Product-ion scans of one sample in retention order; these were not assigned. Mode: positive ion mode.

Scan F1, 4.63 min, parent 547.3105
81.065/215; 99.042/212; 125.094/185; 167.080/114; 184.072/129; 187.160/111; 223.089/111; 227.129/218; 235.132/114; 245.136/123; 335.219/108; 358.180/117; 359.205/215; 363.216/117; 369.211/132; 373.196/117; 387.231/240; 411.276/243; 415.232/108; 417.236/151; 509.312/117; 511.284/181; 512.289/111; 526.309/120; 529.302/314; 543.183/117; 544.343/169; 545.340/999

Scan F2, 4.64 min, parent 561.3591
95.082/22; 123.079/43; 125.095/43; 159.119/28; 161.097/23; 175.133/37; 228.123/24; 245.131/36; 249.147/26; 251.137/24; 265.146/23; 293.136/26; 295.148/25; 306.133/23; 346.148/33; 387.243/28; 389.230/25; 403.261/28; 415.229/33; 447.274/23; 487.262/23; 509.354/26; 527.319/23; 543.299/24; 559.256/43; 559.330/121; 559.400/26; 561.359/999

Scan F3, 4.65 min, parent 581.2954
123.034/123; 160.111/105; 167.067/153; 179.104/126; 186.087/99; 193.121/126; 194.093/126; 323.151/108; 333.157/114; 359.237/135; 361.193/120; 363.212/176; 414.698/111; 417.250/147; 437.257/141; 451.251/102; 463.260/182; 507.290/120; 521.309/132; 525.351/120; 537.355/111; 543.357/117; 560.373/120; 563.405/155; 566.334/117; 578.341/604; 579.351/999; 581.288/691

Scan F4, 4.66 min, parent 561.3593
83.046/28; 124.038/32; 163.109/39; 177.088/35; 195.079/28; 196.073/28; 201.017/28; 227.124/38; 245.065/31; 245.188/31; 249.144/33; 279.162/27; 307.179/30; 335.213/29; 344.209/33; 361.247/32; 375.257/28; 445.262/39; 523.295/30; 523.367/34; 525.365/28; 541.288/28; 541.394/28; 543.305/33; 544.345/33; 558.328/37; 559.325/83; 561.358/999

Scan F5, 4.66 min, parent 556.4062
83.044/270; 101.057/655; 115.072/893; 121.064/287; 135.085/270; 135.112/565; 141.067/360; 151.104/311; 159.108/467; 163.111/295; 169.092/467; 184.067/344; 184.110/287; 205.138/279; 209.152/491; 234.133/287; 244.082/287; 268.166/377; 327.230/360; 508.188/319; 519.327/319; 521.336/745; 541.293/459; 541.400/500; 553.273/279; 553.331/295; 554.265/581; 556.402/999

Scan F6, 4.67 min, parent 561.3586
83.084/30; 107.084/27; 122.104/27; 125.093/38; 183.107/28; 227.125/25; 227.165/22; 245.160/24; 246.146/24; 247.130/22; 249.161/31; 281.178/25; 335.221/37; 337.172/24; 371.224/41; 384.096/22; 429.255/23; 443.230/28; 447.270/30; 503.333/24; 514.217/24; 541.312/23; 542.367/29; 543.315/45; 544.317/25; 545.338/30; 559.332/104; 561.358/999

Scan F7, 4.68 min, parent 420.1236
95.081/80; 109.055/95; 132.012/98; 155.056/95; 156.008/109; 169.105/115; 172.077/172; 201.115/158; 207.041/106; 229.152/190; 232.137/95; 246.144/80; 265.120/901; 267.117/164; 277.146/83; 281.080/92; 284.079/83; 294.119/98; 314.204/123; 332.214/95; 375.257/83; 385.234/109; 400.297/95; 411.729/103; 417.224/166; 418.229/112; 418.262/149; 420.123/999

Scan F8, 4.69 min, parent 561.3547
93.065/35; 95.047/30; 120.089/30; 137.099/32; 155.061/45; 177.094/32; 186.092/30; 189.122/42; 193.122/34; 225.121/32; 227.112/50; 231.131/30; 258.110/42; 275.151/34; 279.086/31; 320.214/35; 345.205/39; 355.221/37; 480.271/30; 487.344/43; 505.306/39; 506.373/33; 544.333/47; 545.323/55; 546.354/31; 558.314/93; 559.333/244; 561.356/999

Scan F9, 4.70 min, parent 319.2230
95.083/77; 98.102/55; 113.056/42; 120.001/47; 121.094/47; 123.078/67; 135.073/50; 137.130/47; 160.046/42; 171.065/79; 177.093/49; 180.076/40; 181.126/65; 203.101/49; 205.081/42; 209.094/45; 225.164/47; 238.136/55; 257.191/72; 265.220/44; 266.168/45; 271.204/69; 279.097/42; 292.150/44; 297.141/49; 311.183/70; 317.212/149; 319.226/999

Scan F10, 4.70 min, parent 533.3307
104.103/371; 111.079/341; 125.095/293; 183.096/311; 184.074/730; 227.130/299; 259.169/508; 335.185/329; 345.230/335; 355.212/371; 359.235/353; 373.221/753; 374.232/305; 387.217/329; 391.191/305; 393.220/311; 417.230/484; 459.309/305; 475.272/371; 481.300/299; 515.323/885; 517.323/377; 518.330/275; 519.341/323; 530.349/604; 531.263/622; 531.333/825; 531.368/999

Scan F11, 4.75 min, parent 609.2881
165.086/37; 181.019/55; 184.070/58; 209.080/102; 210.082/37; 218.131/39; 299.245/37; 332.185/43; 333.169/43; 370.197/40; 370.239/41; 421.194/46; 422.264/37; 435.181/40; 436.210/40; 469.241/52; 478.670/40; 512.183/39; 589.296/63; 592.350/45; 606.296/51; 606.334/83; 606.399/96; 607.248/39; 607.324/216; 607.349/178; 607.388/128; 609.290/999

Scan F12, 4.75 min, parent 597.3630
133.099/93; 143.109/110; 144.079/96; 145.098/104; 153.096/113; 155.109/110; 167.108/90; 181.159/96; 190.118/93; 193.123/138; 198.107/175; 227.128/113; 233.175/206; 268.154/93; 336.193/121; 409.180/110; 410.183/110; 416.200/93; 443.228/138; 545.346/96; 559.332/93; 559.356/107; 561.343/96; 595.116/104; 595.218/130; 595.314/529; 595.361/746; 597.364/999

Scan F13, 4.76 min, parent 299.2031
91.051/77; 123.107/105; 127.113/199; 133.061/268; 145.100/301; 146.105/135; 151.078/83; 168.151/75; 195.123/138; 211.102/127; 211.147/105; 213.125/75; 214.129/132; 223.184/77; 236.160/135; 241.139/80; 256.150/88; 263.095/75; 263.202/121; 267.166/91; 278.129/108; 279.233/99; 280.243/124; 289.145/97; 297.179/94; 297.215/141; 297.240/168; 299.204/999

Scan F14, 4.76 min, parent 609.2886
95.084/95; 123.083/103; 149.060/82; 151.066/65; 152.079/67; 163.034/67; 184.068/108; 209.079/171; 211.093/93; 225.076/74; 227.126/82; 277.146/63; 339.214/63; 399.238/70; 427.330/72; 435.194/86; 435.232/103; 437.213/86; 446.265/80; 495.262/65; 594.275/65; 606.311/88; 606.369/70; 606.801/67; 607.308/139; 607.335/154; 607.377/126; 609.290/999

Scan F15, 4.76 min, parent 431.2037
81.030/49; 87.044/43; 121.990/45; 125.097/66; 133.064/999; 134.068/98; 147.062/43; 148.027/43; 151.078/83; 159.044/45; 163.001/71; 212.099/49; 231.102/61; 253.060/51; 272.126/46; 279.118/51; 297.135/454; 300.121/61; 313.134/61; 376.177/61; 377.691/52; 410.322/74; 411.244/54; 422.255/81; 428.221/49; 429.228/92; 429.256/178; 429.312/110

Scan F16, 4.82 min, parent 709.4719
147.054/17; 157.091/16; 167.108/21; 184.069/25; 219.136/18; 245.130/18; 247.144/22; 252.186/19; 280.063/17; 286.205/16; 304.106/18; 311.178/41; 319.148/17; 365.152/18; 368.140/16; 453.716/18; 463.968/17; 470.272/17; 554.710/17; 555.314/20; 579.333/17; 691.375/23; 706.355/22; 706.411/37; 706.511/27; 707.386/55; 707.440/27; 709.472/999

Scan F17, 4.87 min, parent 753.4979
95.087/29; 169.039/25; 184.061/43; 185.078/31; 185.124/40; 209.089/26; 219.091/26; 245.131/31; 249.116/32; 316.149/36; 359.145/30; 363.210/36; 397.237/26; 415.233/30; 430.200/24; 473.298/25; 511.009/26; 539.242/26; 551.374/26; 590.814/26; 705.315/28; 716.405/34; 732.765/26; 749.405/25; 750.417/44; 751.401/70; 751.482/99; 753.498/999

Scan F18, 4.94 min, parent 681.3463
99.040/65; 119.079/66; 128.057/57; 145.098/48; 173.123/75; 179.100/60; 225.124/58; 226.197/47; 227.132/48; 243.182/46; 244.158/55; 256.109/68; 295.118/53; 313.193/57; 356.239/51; 413.165/65; 455.261/46; 463.304/48; 487.297/48; 509.210/46; 510.700/53; 583.234/46; 647.379/54; 649.424/51; 677.391/69; 679.326/140; 679.419/230; 681.348/999

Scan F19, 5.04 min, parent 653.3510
95.047/130; 99.044/84; 117.089/87; 125.094/155; 170.065/87; 171.109/84; 183.021/84; 193.049/84; 193.119/107; 227.128/127; 307.198/89; 336.195/94; 337.232/112; 353.218/102; 365.181/87; 383.385/89; 436.697/92; 453.814/105; 466.245/97; 501.253/87; 617.367/84; 641.915/84; 650.324/120; 650.361/133; 651.331/311; 651.367/398; 651.421/201; 653.348/999

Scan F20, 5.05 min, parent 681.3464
167.102/68; 192.110/40; 197.125/44; 245.071/69; 257.185/46; 267.117/60; 363.177/41; 371.224/44; 437.221/50; 493.244/90; 626.396/42; 678.347/48; 678.415/88; 679.328/77; 679.379/45; 679.460/999; 681.344/514

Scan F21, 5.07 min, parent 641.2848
125.098/129; 135.080/138; 157.081/132; 165.087/150; 171.101/123; 183.104/175; 195.103/132; 203.147/165; 209.049/229; 213.121/165; 227.058/229; 227.130/355; 263.081/123; 267.087/138; 267.155/135; 295.233/196; 319.186/156; 397.169/153; 453.179/656; 454.178/123; 459.350/120; 585.364/144; 638.326/153; 638.373/171; 638.418/160; 639.336/915; 639.401/208; 641.286/999

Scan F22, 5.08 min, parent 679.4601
173.081/10; 181.125/13; 184.076/12; 261.188/11; 335.210/16; 337.239/14; 345.209/12; 361.198/22; 385.085/10; 389.231/12; 415.227/14; 416.243/10; 429.722/10; 435.242/10; 449.246/11; 453.182/14; 453.259/15; 500.298/10; 551.405/10; 593.335/11; 623.288/10; 660.375/11; 676.251/10; 676.343/13; 677.322/20; 677.412/34; 677.479/14; 679.458/999

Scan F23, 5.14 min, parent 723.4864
85.027/20; 125.103/18; 184.069/80; 205.121/22; 213.062/17; 227.127/17; 253.177/18; 312.180/20; 357.671/26; 369.225/21; 408.239/17; 414.226/20; 415.274/18; 430.209/18; 502.331/17; 515.290/22; 549.368/20; 553.275/18; 688.427/18; 702.388/19; 703.408/26; 705.404/18; 720.424/46; 720.461/27; 721.384/55; 721.473/28; 721.928/17; 723.487/999

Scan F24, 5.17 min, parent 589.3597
123.042/241; 125.095/534; 139.114/303; 153.089/235; 189.109/261; 215.155/209; 227.128/999; 241.145/408; 247.056/235; 277.215/256; 369.221/241; 383.240/821; 385.252/225; 387.237/738; 399.241/267; 401.254/680; 402.260/335; 409.343/214; 415.230/319; 429.260/382; 553.345/779; 555.307/408; 558.010/345; 569.343/419; 571.354/816; 572.358/513; 587.336/476; 587.383/607

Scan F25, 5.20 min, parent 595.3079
99.041/53; 123.076/59; 149.097/86; 155.052/55; 166.054/50; 181.084/66; 223.109/59; 227.128/156; 277.195/48; 293.212/48; 325.213/55; 353.231/59; 385.218/55; 393.225/50; 407.201/76; 412.288/66; 421.223/76; 423.200/52; 433.256/52; 437.213/59; 507.306/48; 557.328/80; 577.286/48; 578.469/56; 592.377/136; 593.328/332; 593.358/190; 595.309/999

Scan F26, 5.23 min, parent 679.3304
119.084/67; 151.110/104; 184.069/71; 185.122/48; 202.094/47; 227.133/92; 277.181/57; 280.152/48; 283.124/57; 357.152/94; 359.210/47; 366.256/95; 419.757/51; 470.302/47; 471.256/54; 481.269/58; 491.220/70; 519.385/48; 635.393/50; 636.313/58; 658.371/48; 661.395/64; 676.398/92; 676.444/101; 677.318/51; 677.386/217; 677.446/999; 679.328/497

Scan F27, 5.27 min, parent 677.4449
85.061/49; 119.098/29; 121.100/51; 157.098/38; 162.071/37; 163.129/42; 166.068/30; 184.072/114; 191.106/54; 193.169/31; 227.139/33; 269.188/28; 271.167/30; 286.188/47; 365.257/30; 395.167/46; 400.258/32; 425.247/30; 459.148/30; 500.290/35; 505.352/31; 558.274/32; 639.412/37; 659.388/30; 662.418/44; 674.307/29; 675.412/70; 677.448/999

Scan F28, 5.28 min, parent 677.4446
125.096/32; 151.111/36; 167.109/50; 171.100/61; 181.125/41; 184.074/53; 201.161/50; 215.139/32; 217.106/41; 227.129/55; 230.152/36; 252.146/32; 253.186/35; 256.181/31; 271.166/59; 321.227/32; 417.255/32; 454.178/32; 485.331/46; 547.320/31; 637.366/33; 656.483/34; 674.391/68; 674.459/31; 675.375/56; 675.419/31; 675.484/35; 677.444/999

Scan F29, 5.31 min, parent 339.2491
100.053/72; 107.084/84; 125.095/63; 127.075/108; 131.071/63; 135.078/81; 141.084/102; 161.140/69; 165.082/57; 179.143/57; 195.031/102; 196.175/63; 197.860/78; 199.130/60; 206.046/114; 245.186/90; 260.083/69; 263.194/63; 277.135/63; 303.154/81; 305.185/78; 305.249/69; 318.137/81; 320.117/102; 322.134/90; 337.156/87; 337.197/93; 339.252/999

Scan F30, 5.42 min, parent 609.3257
99.043/58; 125.093/65; 127.070/67; 159.120/44; 227.126/44; 231.132/47; 287.201/49; 297.235/51; 304.185/44; 333.206/45; 339.243/49; 386.215/44; 421.221/162; 425.338/49; 426.314/42; 437.215/83; 438.216/42; 444.190/42; 510.469/46; 531.339/42; 535.259/42; 590.335/42; 591.366/51; 606.383/59; 606.425/42; 607.335/115; 607.390/119; 609.328/999

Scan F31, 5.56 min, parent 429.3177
87.042/56; 99.041/54; 113.097/56; 115.071/58; 119.088/89; 144.089/91; 147.116/58; 149.134/56; 157.102/81; 159.074/64; 161.131/64; 163.067/74; 173.134/56; 181.163/74; 239.087/93; 239.127/68; 256.182/62; 280.166/60; 291.241/68; 334.149/58; 342.286/70; 392.160/97; 393.284/80; 409.326/74; 426.216/64; 427.267/78; 427.297/85; 429.315/999

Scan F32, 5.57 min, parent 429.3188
83.050/54; 103.040/49; 111.113/66; 115.075/51; 117.091/146; 135.115/60; 151.112/43; 155.009/45; 159.114/63; 163.113/51; 165.122/54; 204.156/55; 212.152/48; 215.174/64; 229.192/51; 233.180/61; 241.159/45; 263.158/72; 283.177/45; 383.161/97; 383.304/70; 393.311/51; 409.344/64; 411.287/75; 411.408/49; 427.211/61; 427.289/105; 429.317/999

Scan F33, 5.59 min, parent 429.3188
101.074/58; 115.070/94; 117.085/154; 121.068/54; 123.077/62; 135.078/56; 141.130/76; 147.101/64; 156.066/58; 163.145/58; 165.170/58; 172.113/56; 175.131/176; 182.104/100; 191.173/78; 243.188/74; 251.190/70; 271.195/56; 281.220/56; 285.236/56; 332.258/62; 391.303/58; 409.313/176; 411.278/106; 411.324/106; 412.327/80; 427.329/80; 429.318/999

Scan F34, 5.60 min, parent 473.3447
95.081/67; 117.090/120; 119.086/73; 121.099/76; 125.096/142; 133.103/77; 135.115/85; 137.095/89; 145.098/107; 147.115/104; 153.091/54; 161.129/64; 173.096/67; 175.132/148; 180.135/63; 195.117/54; 213.127/76; 227.127/55; 229.157/61; 233.171/61; 247.244/61; 253.159/63; 293.219/77; 369.166/60; 453.349/66; 455.343/75; 471.351/166; 473.342/999

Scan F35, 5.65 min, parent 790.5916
95.050/62; 115.074/126; 117.090/253; 131.070/172; 133.094/92; 164.082/62; 165.054/62; 175.131/209; 206.112/62; 231.162/64; 233.177/209; 247.126/72; 247.154/145; 252.134/68; 305.204/77; 330.186/74; 349.257/147; 425.307/87; 430.327/64; 443.267/75; 569.350/70; 663.362/75; 709.420/83; 743.303/89; 743.356/94; 770.470/66; 773.557/181; 790.590/999

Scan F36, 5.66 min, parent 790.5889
81.066/70; 117.088/338; 131.068/148; 137.088/59; 175.131/342; 189.110/76; 191.076/79; 203.113/68; 233.172/203; 266.147/61; 271.189/61; 274.192/63; 291.212/94; 379.167/83; 395.204/68; 416.223/104; 420.185/76; 425.194/61; 458.174/70; 463.835/65; 476.333/63; 725.328/72; 743.325/63; 753.488/121; 773.547/160; 774.560/110; 774.626/77; 790.593/999

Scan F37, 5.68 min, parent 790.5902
117.090/141; 131.070/126; 133.087/75; 162.097/49; 165.129/68; 171.094/69; 174.214/52; 175.133/487; 177.142/53; 185.081/58; 197.120/52; 227.118/61; 233.174/127; 291.216/59; 313.243/75; 349.260/58; 363.225/51; 407.301/101; 621.427/52; 627.355/49; 693.480/81; 694.500/51; 751.359/72; 762.362/52; 774.549/58; 787.443/66; 788.444/71; 790.592/999

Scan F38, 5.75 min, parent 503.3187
83.085/60; 95.043/73; 101.051/68; 103.074/94; 127.109/82; 173.136/53; 217.107/57; 239.163/50; 240.114/49; 258.989/80; 276.998/54; 349.174/70; 379.160/154; 397.169/143; 415.181/450; 417.135/67; 420.183/66; 433.190/316; 438.194/64; 445.312/152; 451.204/158; 456.214/251; 463.294/59; 485.326/71; 486.318/50; 501.310/113; 501.366/103; 503.320/999

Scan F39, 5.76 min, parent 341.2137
81.068/73; 85.097/99; 87.040/45; 91.052/192; 95.084/65; 113.122/43; 121.062/48; 131.089/48; 134.116/57; 142.049/46; 155.026/43; 173.130/87; 185.021/70; 225.185/46; 230.164/59; 294.272/51; 305.268/46; 307.263/99; 308.157/49; 319.163/48; 323.194/80; 323.259/78; 324.270/78; 326.114/46; 331.121/56; 331.677/52; 339.258/81; 341.215/999

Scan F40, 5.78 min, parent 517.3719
85.015/73; 95.086/131; 125.092/76; 133.097/131; 141.070/99; 145.100/128; 153.090/152; 157.057/99; 159.123/139; 184.074/76; 225.160/94; 239.138/89; 267.726/81; 271.127/81; 373.188/84; 415.183/120; 419.318/92; 454.171/222; 472.183/94; 481.301/76; 485.330/107; 499.352/86; 500.333/99; 514.368/97; 515.298/220; 515.376/154; 515.434/76; 517.371/999

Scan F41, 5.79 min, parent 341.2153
83.085/49; 85.096/79; 91.052/247; 95.082/47; 106.045/49; 122.066/47; 125.100/49; 131.082/57; 147.122/55; 149.133/61; 153.013/91; 160.011/53; 171.103/71; 177.165/47; 185.024/103; 189.158/51; 209.064/49; 225.227/49; 226.064/59; 265.047/55; 275.133/49; 306.071/51; 317.180/57; 326.300/91; 327.664/59; 339.230/101; 339.261/49; 341.215/999

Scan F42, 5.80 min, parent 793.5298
117.089/35; 121.100/34; 133.099/29; 161.128/29; 170.053/29; 193.150/29; 197.139/46; 253.118/28; 269.153/31; 291.193/29; 358.196/28; 454.325/38; 494.314/31; 529.325/29; 603.323/29; 625.312/31; 637.415/35; 689.349/31; 693.478/211; 694.476/86; 694.513/47; 695.480/34; 715.519/41; 744.371/31; 778.484/31; 790.585/49; 791.496/34; 793.528/999

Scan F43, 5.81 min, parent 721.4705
86.094/27; 124.073/31; 145.064/29; 167.086/28; 201.049/28; 201.080/28; 227.121/58; 255.168/31; 293.167/31; 297.272/29; 305.211/31; 359.204/44; 363.197/36; 368.211/28; 379.207/29; 385.182/60; 428.258/27; 433.260/40; 545.370/34; 626.849/33; 627.457/27; 644.497/133; 645.485/88; 677.393/44; 679.410/43; 683.425/32; 704.411/39; 721.472/999

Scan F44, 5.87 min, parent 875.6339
83.043/124; 99.077/129; 103.071/166; 117.090/999; 149.098/116; 159.098/103; 161.113/199; 175.132/472; 219.157/134; 221.122/129; 231.158/126; 233.171/124; 235.175/144; 277.203/144; 282.214/116; 291.208/114; 305.141/98; 349.263/207; 393.288/103; 407.305/232; 451.324/136; 465.347/169; 510.359/103; 533.335/119; 871.472/103; 871.505/126; 873.477/103; 875.632/159

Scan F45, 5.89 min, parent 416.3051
79.055/118; 87.045/93; 99.075/118; 108.083/423; 109.102/163; 115.073/128; 117.088/845; 118.091/90; 137.106/176; 147.116/93; 165.087/102; 166.132/141; 175.132/999; 185.131/112; 218.126/102; 231.107/93; 231.172/96; 233.175/237; 271.206/90; 368.262/102; 382.264/112; 396.262/96; 396.313/99; 397.297/106; 398.312/147; 414.248/96; 414.281/250; 414.353/163

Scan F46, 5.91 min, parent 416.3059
87.041/109; 96.087/48; 99.076/101; 108.087/145; 115.074/77; 117.088/999; 118.088/54; 137.105/237; 146.111/104; 147.109/51; 166.131/105; 173.113/55; 175.133/802; 176.136/155; 204.151/50; 205.128/50; 217.201/46; 233.172/248; 234.174/57; 251.185/52; 287.199/50; 291.224/55; 349.255/48; 397.163/66; 399.289/69; 414.247/106; 414.319/50; 416.311/92

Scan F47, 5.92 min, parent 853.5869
83.051/6; 133.094/6; 167.105/9; 184.071/13; 222.150/5; 387.229/5; 429.299/6; 455.317/6; 736.426/5; 849.631/27; 850.495/7; 850.565/6; 850.643/7; 851.571/8; 851.631/10; 853.589/999

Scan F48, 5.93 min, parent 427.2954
81.027/653; 101.083/223; 109.101/257; 117.090/999; 124.999/201; 157.103/709; 161.127/229; 163.147/547; 175.131/675; 186.125/842; 191.173/190; 233.100/212; 233.174/391; 237.156/190; 271.130/251; 284.293/246; 291.216/201; 299.279/184; 313.199/324; 333.076/179; 385.180/301; 386.176/279; 389.254/312; 409.297/207; 409.350/273; 425.281/296; 425.315/296; 425.343/368

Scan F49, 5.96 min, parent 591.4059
99.039/27; 99.115/29; 127.071/29; 129.051/23; 133.084/33; 141.157/24; 143.140/24; 145.100/55; 151.118/27; 221.138/31; 246.159/24; 249.158/26; 269.145/31; 283.146/29; 391.336/28; 401.217/24; 411.335/45; 419.239/24; 462.369/34; 529.333/25; 574.393/24; 576.370/29; 577.363/32; 588.411/44; 589.341/55; 589.379/76; 589.422/121; 591.408/999

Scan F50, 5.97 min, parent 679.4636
125.059/26; 142.082/30; 154.058/23; 159.116/24; 163.151/24; 184.072/26; 195.100/34; 219.147/25; 277.213/23; 324.204/23; 337.202/42; 341.217/101; 342.221/48; 359.224/47; 367.251/23; 383.203/33; 385.174/39; 397.172/23; 578.343/26; 640.355/23; 676.380/24; 676.471/23; 676.514/45; 677.355/46; 677.392/45; 677.441/63; 677.487/28; 679.462/999

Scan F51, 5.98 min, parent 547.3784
85.100/69; 89.057/36; 99.114/24; 106.047/73; 133.082/39; 141.163/37; 157.085/34; 177.112/92; 210.113/23; 213.113/72; 221.139/43; 227.129/71; 254.139/26; 276.152/25; 357.223/27; 370.300/24; 371.244/58; 383.205/63; 388.306/123; 401.219/84; 402.220/27; 439.249/27; 527.316/66; 527.354/30; 544.394/23; 545.314/37; 545.405/35; 547.381/999
